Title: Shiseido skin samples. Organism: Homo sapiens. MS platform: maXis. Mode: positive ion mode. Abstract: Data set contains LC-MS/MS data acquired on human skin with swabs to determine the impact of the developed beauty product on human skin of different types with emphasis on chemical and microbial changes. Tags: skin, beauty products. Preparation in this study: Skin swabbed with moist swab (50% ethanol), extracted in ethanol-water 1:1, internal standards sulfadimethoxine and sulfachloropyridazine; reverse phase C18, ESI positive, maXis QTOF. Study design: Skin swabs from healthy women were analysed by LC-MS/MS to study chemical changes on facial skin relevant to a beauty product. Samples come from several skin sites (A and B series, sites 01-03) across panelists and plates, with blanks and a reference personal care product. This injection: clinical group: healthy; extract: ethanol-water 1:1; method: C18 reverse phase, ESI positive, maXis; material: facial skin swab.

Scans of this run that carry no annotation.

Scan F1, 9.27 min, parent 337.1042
97.098 53
121.104 128
133.109 118
169.987 143
252.981 115
303.159 85
310.154 45
317.198 52
337.102 999

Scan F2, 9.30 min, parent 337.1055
119.955 59
156.175 47
217.115 136
293.051 56
319.274 81
320.281 105
337.104 999

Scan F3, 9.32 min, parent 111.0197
74.938 999

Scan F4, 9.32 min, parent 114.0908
113.072 258
114.092 999
114.142 35
114.275 95

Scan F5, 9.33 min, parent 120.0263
99.512 348
108.518 999
116.522 239

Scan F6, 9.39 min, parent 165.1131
105.033 39
124.089 237
165.111 999

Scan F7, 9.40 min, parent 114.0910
114.052 202
114.091 999
114.138 149

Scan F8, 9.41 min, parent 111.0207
88.998 999

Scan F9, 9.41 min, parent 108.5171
108.058 999

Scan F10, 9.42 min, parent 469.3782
95.085 130
130.156 262
131.008 180
240.128 215
287.184 135
343.172 170
421.101 162
422.906 67
451.327 230
469.376 999

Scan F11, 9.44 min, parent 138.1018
121.043 259
138.103 999

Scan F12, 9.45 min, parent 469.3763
140.903 139
284.810 74
287.182 61
299.168 132
306.813 68
340.189 79
346.866 84
351.174 109
383.822 96
387.006 114
416.254 89
467.276 78
467.427 78
469.379 999

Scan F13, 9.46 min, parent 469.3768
132.986 109
176.971 107
256.141 27
287.190 79
293.118 91
299.142 88
332.924 91
333.125 142
370.959 32
423.864 48
425.235 81
467.360 113
469.377 999

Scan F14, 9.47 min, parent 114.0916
103.469 38
114.091 999

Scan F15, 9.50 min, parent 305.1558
115.113 158
131.068 118
138.905 130
198.126 141
230.885 131
248.902 45
252.906 154
262.891 107
303.187 130
305.158 999

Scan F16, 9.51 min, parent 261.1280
184.099 999
223.070 935

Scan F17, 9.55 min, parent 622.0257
99.083 339
115.074 239
117.093 270
234.174 207
248.917 220
248.976 236
269.254 299
283.261 364
291.212 232
322.729 459
360.245 280
407.296 283
414.969 223
505.319 317
563.383 236
582.378 248
620.501 261
622.027 999

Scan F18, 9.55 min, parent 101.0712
101.071 999
101.113 125

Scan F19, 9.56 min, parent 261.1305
163.094 608
184.076 717
196.885 793
226.058 999

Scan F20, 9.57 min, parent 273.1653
254.981 153
255.149 177
255.251 126
271.134 89
273.166 999

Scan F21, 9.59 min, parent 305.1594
80.946 139
90.986 54
132.990 203
173.011 255
222.862 234
230.090 124
243.886 129
245.147 142
245.870 134
245.904 286
252.904 149
281.966 178
303.136 234
305.160 999

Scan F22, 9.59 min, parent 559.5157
158.964 76
190.934 271
223.890 337
226.036 228
226.939 98
229.106 199
233.077 373
322.165 243
351.012 275
386.965 362
390.095 177
515.005 138
544.926 271
556.284 159
559.512 999

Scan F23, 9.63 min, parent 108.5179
108.066 999

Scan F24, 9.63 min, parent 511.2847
80.948 81
142.938 999
143.935 129
158.019 105
160.950 135
254.247 123
255.964 84
314.989 138
393.080 159
394.918 73
415.281 79
427.801 84
450.993 111
451.164 117
469.384 171
472.961 117
509.524 73
511.279 361

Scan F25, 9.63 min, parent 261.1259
184.103 999
209.084 680

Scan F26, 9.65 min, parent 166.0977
108.027 45
108.078 120
120.058 71
124.087 112
125.080 103
166.100 999

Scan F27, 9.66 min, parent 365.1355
118.977 175
180.878 175
227.085 127
235.995 118
248.978 58
281.871 109
365.132 999

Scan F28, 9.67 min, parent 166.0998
80.947 32
97.077 89
124.098 160
125.069 238
148.085 169
150.069 124
166.100 999

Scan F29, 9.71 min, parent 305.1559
82.945 673
198.124 778
238.886 567
245.872 673
246.878 189
275.076 683
279.901 662
303.141 999
303.189 631

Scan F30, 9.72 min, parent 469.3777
137.095 315
175.025 250
287.187 122
309.819 223
315.047 49
317.006 309
318.029 158
328.978 197
390.099 168
422.761 161
426.480 141
449.005 309
451.465 105
469.374 999

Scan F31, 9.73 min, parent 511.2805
101.063 227
142.939 999
167.007 150
176.034 214
177.095 151
226.216 170
281.336 180
282.276 350
294.891 125
309.321 121
310.312 240
311.325 123
340.075 157
340.997 182
465.795 110
489.823 248
496.410 220
509.507 172

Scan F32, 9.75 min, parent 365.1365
80.953 139
158.962 89
196.871 74
226.966 120
243.097 117
347.316 77
365.135 999

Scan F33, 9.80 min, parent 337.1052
101.060 71
250.154 52
279.119 77
320.282 67
335.240 147
337.102 999

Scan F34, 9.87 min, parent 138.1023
80.946 176
138.102 999

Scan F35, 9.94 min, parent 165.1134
83.059 119
120.079 112
122.085 89
124.089 287
124.113 101
125.087 198
148.085 82
149.082 40
165.111 999

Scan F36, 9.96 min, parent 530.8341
142.936 98
142.968 180
216.918 110
226.950 999
294.936 76
364.821 106
461.957 88
463.387 102
483.930 174
528.423 98

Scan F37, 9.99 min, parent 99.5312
79.000 43
79.018 271
87.003 286
88.024 999
89.002 74
96.009 69
97.010 367
97.029 478

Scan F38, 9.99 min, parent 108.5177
83.997 234
87.005 744
88.026 399
89.009 367
89.962 996
90.947 999
93.006 72
96.008 464
97.025 550
97.951 406
98.012 999
99.033 449
107.007 115

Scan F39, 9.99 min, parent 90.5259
79.018 737
87.983 66
88.024 999

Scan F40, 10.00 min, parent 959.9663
183.119 28
214.915 24
232.917 30
240.910 20
422.141 38
435.217 19
555.324 25
659.526 23
718.972 21
821.793 18
832.478 18
872.012 23
902.977 53
921.152 28
944.450 33
950.487 23
951.594 20
959.962 999
